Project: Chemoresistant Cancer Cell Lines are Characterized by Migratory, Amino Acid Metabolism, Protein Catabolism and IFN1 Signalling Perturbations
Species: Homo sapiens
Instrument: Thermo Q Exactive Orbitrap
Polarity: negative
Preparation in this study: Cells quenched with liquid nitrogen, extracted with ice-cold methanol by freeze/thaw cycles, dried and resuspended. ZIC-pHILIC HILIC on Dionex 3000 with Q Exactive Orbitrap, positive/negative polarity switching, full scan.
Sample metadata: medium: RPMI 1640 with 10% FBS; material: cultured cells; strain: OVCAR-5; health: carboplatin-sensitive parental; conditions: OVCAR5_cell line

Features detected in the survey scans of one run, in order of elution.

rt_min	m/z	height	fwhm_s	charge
16.15	966.663	1.8e6	15	-
16.15	465.823	1.7e6	9	-
16.15	494.802	1.6e6	11	-
16.15	586.820	1.5e6	17	-
16.15	478.834	1.3e6	13	-
16.15	606.781	1.3e6	13	-
16.15	412.841	1.3e6	6	-
16.15	681.793	1.2e6	11	-
16.15	747.736	1.2e6	18	-
16.15	684.749	1.2e6	6	-
16.15	508.796	1.1e6	8	-
16.15	800.718	1.0e6	25	-
16.15	584.794	1.0e6	10	-
16.15	402.832	9.6e5	8	-
16.15	512.813	9.5e5	11	-
16.15	424.814	9.5e5	5	-
16.15	359.859	9.2e5	9	-
16.15	322.866	9.2e5	12	-
16.15	690.755	8.8e5	11	-
16.15	666.759	8.3e5	7	-
16.15	615.800	8.0e5	10	-
16.15	642.276	7.4e5	13	-
16.15	816.718	7.4e5	10	-
16.15	725.755	7.0e5	15	-
16.15	434.822	6.8e5	8	-
16.15	381.863	6.2e5	12	-
16.15	571.788	5.4e5	5	-
16.15	655.772	4.1e5	5	-
16.15	154.062	4.0e5	6	-
16.17	198.936	2.3e6	15	-
16.17	491.847	2.2e6	15	-
16.17	600.766	2.1e6	11	-
16.17	344.875	1.6e6	9	-
16.17	659.762	1.4e6	14	-
16.17	626.790	1.3e6	11	-
16.17	450.840	1.3e6	7	-
16.17	706.730	1.2e6	12	-
16.17	639.802	1.2e6	19	-
16.17	723.732	1.1e6	12	-
16.17	348.868	9.3e5	7	-
